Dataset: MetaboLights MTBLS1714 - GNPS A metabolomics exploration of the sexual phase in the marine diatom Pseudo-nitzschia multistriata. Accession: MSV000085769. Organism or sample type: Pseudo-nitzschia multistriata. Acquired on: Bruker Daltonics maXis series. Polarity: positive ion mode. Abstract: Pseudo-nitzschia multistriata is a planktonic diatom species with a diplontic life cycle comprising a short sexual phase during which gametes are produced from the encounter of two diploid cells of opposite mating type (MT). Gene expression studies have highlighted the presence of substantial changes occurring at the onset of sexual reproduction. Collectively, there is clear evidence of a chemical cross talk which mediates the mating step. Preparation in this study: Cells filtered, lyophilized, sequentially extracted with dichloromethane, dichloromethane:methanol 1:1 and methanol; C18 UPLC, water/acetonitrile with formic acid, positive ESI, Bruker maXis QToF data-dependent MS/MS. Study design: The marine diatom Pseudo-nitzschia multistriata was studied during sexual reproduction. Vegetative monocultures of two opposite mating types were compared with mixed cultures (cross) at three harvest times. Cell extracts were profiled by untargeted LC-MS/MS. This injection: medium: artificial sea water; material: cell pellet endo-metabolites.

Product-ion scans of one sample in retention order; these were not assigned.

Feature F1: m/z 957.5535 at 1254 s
97.0290 2
957.5551 100

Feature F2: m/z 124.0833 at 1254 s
79.0549 3
83.0604 9
106.0652 3
122.0969 41
124.0873 100

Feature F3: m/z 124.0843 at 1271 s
77.0389 3
83.0604 4
106.0656 3
122.0968 32
124.0873 100

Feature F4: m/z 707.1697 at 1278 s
226.9527 4
707.1695 100

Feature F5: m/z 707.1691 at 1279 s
226.9519 4
707.1698 100

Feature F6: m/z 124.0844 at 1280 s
79.0544 3
83.0606 4
106.0655 3
122.0967 38
124.0872 100

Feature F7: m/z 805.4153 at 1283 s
90.9770 4
226.9519 6
329.0285 5
555.2192 3
577.2031 3
805.4151 100

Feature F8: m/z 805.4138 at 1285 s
226.9513 5
288.9972 3
329.0266 5
577.2050 5
805.4138 100

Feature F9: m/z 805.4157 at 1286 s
226.9516 4
329.0281 4
555.2175 3
577.2074 2
805.4144 100

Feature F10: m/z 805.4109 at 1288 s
226.9513 4
270.9850 3
329.0269 5
577.2094 3
805.4139 100

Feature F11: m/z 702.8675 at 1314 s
90.9770 38
158.9650 7
226.9520 100
294.9388 15
362.9275 29
430.9144 5

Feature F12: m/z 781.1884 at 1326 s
226.9529 5
781.1877 100

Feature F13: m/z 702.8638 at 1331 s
90.9768 35
158.9647 8
226.9523 100
227.9561 3
294.9402 9
362.9275 23
430.9146 8

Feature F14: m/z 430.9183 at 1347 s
90.9766 61
158.9644 76
226.9520 100
227.9561 4
429.3188 25

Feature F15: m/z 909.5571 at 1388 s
90.9770 10
226.9519 9
362.9266 8
430.9145 7
522.2007 8
537.2269 18
613.2409 8
631.2521 59
632.2561 23
909.5496 100

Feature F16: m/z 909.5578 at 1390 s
90.9769 6
226.9522 9
362.9270 9
430.9143 8
537.2261 13
555.2355 7
613.2411 8
631.2532 63
632.2556 31
909.5509 100

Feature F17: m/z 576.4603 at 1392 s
265.9630 4
334.2371 5
576.4597 100

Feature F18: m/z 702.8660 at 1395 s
90.9769 37
158.9648 7
226.9518 100
227.9554 5
294.9386 9
362.9270 27
430.9149 6

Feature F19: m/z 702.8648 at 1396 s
90.9769 39
158.9643 8
226.9520 100
294.9393 10
362.9264 27
430.9138 8

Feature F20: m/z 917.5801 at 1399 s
433.2380 13
477.2282 15
479.2437 31
491.2440 13
492.2509 25
493.2570 15
551.2650 100
552.2688 47
639.2798 40
917.5778 76

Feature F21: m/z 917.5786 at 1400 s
463.2130 17
479.2438 34
492.2509 30
493.2590 17
537.2481 23
551.2657 100
552.2700 50
639.2808 38
640.2856 18
917.5781 82

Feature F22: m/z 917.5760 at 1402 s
433.2380 15
463.2112 21
479.2426 27
492.2510 26
537.2490 23
551.2643 100
552.2694 46
639.2803 40
640.2839 21
917.5778 75

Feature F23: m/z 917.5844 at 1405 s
463.2126 16
479.2452 28
492.2515 28
493.2587 17
537.2507 19
551.2650 100
552.2689 51
639.2798 45
640.2847 21
917.5790 87

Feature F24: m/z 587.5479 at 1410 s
90.9769 5
226.9519 9
265.9617 6
587.5482 100

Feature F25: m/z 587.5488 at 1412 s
90.9766 5
226.9513 10
587.5483 100

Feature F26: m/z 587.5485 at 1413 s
90.9767 9
226.9518 13
265.9623 5
587.5483 100

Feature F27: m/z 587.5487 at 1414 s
90.9770 4
226.9535 7
265.9630 8
587.5480 100

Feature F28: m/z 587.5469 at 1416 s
90.9770 6
226.9515 12
265.9633 4
587.5473 100

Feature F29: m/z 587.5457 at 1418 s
90.9763 4
226.9516 7
265.9624 4
587.5477 100

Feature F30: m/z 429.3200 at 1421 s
90.9767 55
158.9639 75
226.9514 100
429.3180 28

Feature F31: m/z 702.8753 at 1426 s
90.9769 27
158.9647 10
226.9520 100
294.9398 7
362.9266 22
430.9152 8

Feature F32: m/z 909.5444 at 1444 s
90.9768 18
158.9638 6
226.9516 15
362.9264 14
430.9152 14
581.2150 5
631.2523 55
632.2540 19
909.5488 100

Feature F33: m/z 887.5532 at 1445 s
475.2130 26
476.2193 23
488.2198 18
503.2441 53
504.2474 20
591.2602 19
607.2556 36
608.2615 30
609.2704 100
610.2736 32

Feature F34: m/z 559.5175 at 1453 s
559.5179 100

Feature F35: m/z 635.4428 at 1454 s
90.9769 32
158.9644 9
226.9519 100
227.9562 3
294.9387 4
362.9268 11
579.3818 3
633.4553 3
635.4436 19

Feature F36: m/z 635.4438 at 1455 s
90.9766 26
158.9641 9
226.9517 100
227.9544 3
294.9389 4
362.9257 10
430.9137 3
633.4544 4
635.4420 12

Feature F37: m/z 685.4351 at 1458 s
226.9518 1
685.4343 100

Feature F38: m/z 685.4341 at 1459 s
685.4350 100

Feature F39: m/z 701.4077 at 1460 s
90.9769 37
158.9640 6
226.9516 100
294.9391 9
362.9267 29
430.9139 6
701.4097 19

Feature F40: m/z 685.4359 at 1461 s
226.9522 1
685.4355 100

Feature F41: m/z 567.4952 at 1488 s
90.9766 21
158.9636 10
226.9516 100
227.9548 4
362.9259 4
567.4930 9

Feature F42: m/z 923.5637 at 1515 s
508.1863 8
522.2024 18
523.2081 6
537.2246 43
538.2275 17
613.2406 21
614.2442 7
645.2676 55
646.2709 18
923.5647 100

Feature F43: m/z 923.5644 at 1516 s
508.1856 12
522.2021 20
523.2056 8
537.2254 43
538.2291 16
613.2416 17
614.2467 7
645.2689 53
646.2712 19
923.5659 100

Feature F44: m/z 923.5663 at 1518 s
508.1858 8
522.2023 19
523.2054 8
537.2256 43
538.2291 14
613.2405 20
614.2427 7
645.2674 52
646.2716 21
923.5647 100

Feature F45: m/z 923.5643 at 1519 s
508.1868 9
522.2029 21
523.2068 9
537.2260 41
538.2303 15
613.2426 19
614.2448 6
645.2687 57
646.2732 19
923.5657 100

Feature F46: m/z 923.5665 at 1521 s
508.1867 10
522.2018 21
523.2057 9
537.2257 45
538.2289 15
613.2421 19
614.2441 8
645.2684 54
646.2709 22
923.5659 100

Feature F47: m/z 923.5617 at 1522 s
508.1862 9
522.2018 17
523.2050 8
537.2250 38
538.2283 13
613.2413 15
614.2456 7
645.2674 52
646.2708 22
923.5638 100

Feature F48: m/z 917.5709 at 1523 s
465.2272 56
466.2310 17
479.2419 18
491.2070 34
503.2431 62
504.2461 21
639.2798 49
857.5563 24
858.5593 18
917.5761 100

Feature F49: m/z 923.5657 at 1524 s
508.1857 9
522.2022 19
523.2064 8
537.2259 39
538.2289 16
613.2414 16
614.2437 5
645.2677 52
646.2714 22
923.5643 100

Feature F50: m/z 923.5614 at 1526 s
508.1866 9
522.2018 19
523.2062 8
537.2256 37
538.2283 15
613.2410 13
614.2451 6
645.2677 50
646.2707 22
923.5643 100

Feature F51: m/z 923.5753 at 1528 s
508.1854 8
522.2017 17
523.2057 8
537.2252 36
538.2281 13
613.2404 14
614.2450 5
645.2677 52
646.2709 21
923.5647 100

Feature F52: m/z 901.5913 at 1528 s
475.2123 90
476.2178 56
503.2431 37
591.2590 100
592.2626 42
623.2855 63
624.2881 22
841.5603 20
869.5562 30
901.5821 83

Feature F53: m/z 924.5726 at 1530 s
508.1865 13
522.2019 26
523.2057 12
537.2256 53
538.2290 21
613.2409 16
645.2676 77
646.2709 36
647.2742 7
924.5681 100

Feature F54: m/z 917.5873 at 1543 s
465.2281 73
466.2317 23
479.2435 25
491.2071 44
503.2440 78
504.2469 30
639.2803 52
885.5513 66
886.5551 42
917.5779 100

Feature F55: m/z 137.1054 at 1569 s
77.0388 24
106.0656 22
120.0814 69
121.0894 67
137.1084 100

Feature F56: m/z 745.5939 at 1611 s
90.9767 4
226.9514 6
265.9645 4
745.5933 100

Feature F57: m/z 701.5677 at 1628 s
90.9766 26
158.9643 6
226.9516 100
227.9561 4
294.9401 9
362.9270 19
430.9136 7
701.5689 25

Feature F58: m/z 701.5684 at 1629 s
90.9767 40
158.9641 7
226.9517 100
294.9390 9
362.9258 27
430.9128 7
701.5668 55

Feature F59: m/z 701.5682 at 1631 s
90.9769 30
158.9644 8
226.9512 100
265.9620 4
294.9384 10
362.9251 28
430.9117 6
701.5669 55

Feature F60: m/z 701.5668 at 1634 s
90.9766 36
158.9640 9
226.9508 100
294.9375 8
362.9255 15
430.9133 5
701.5674 79
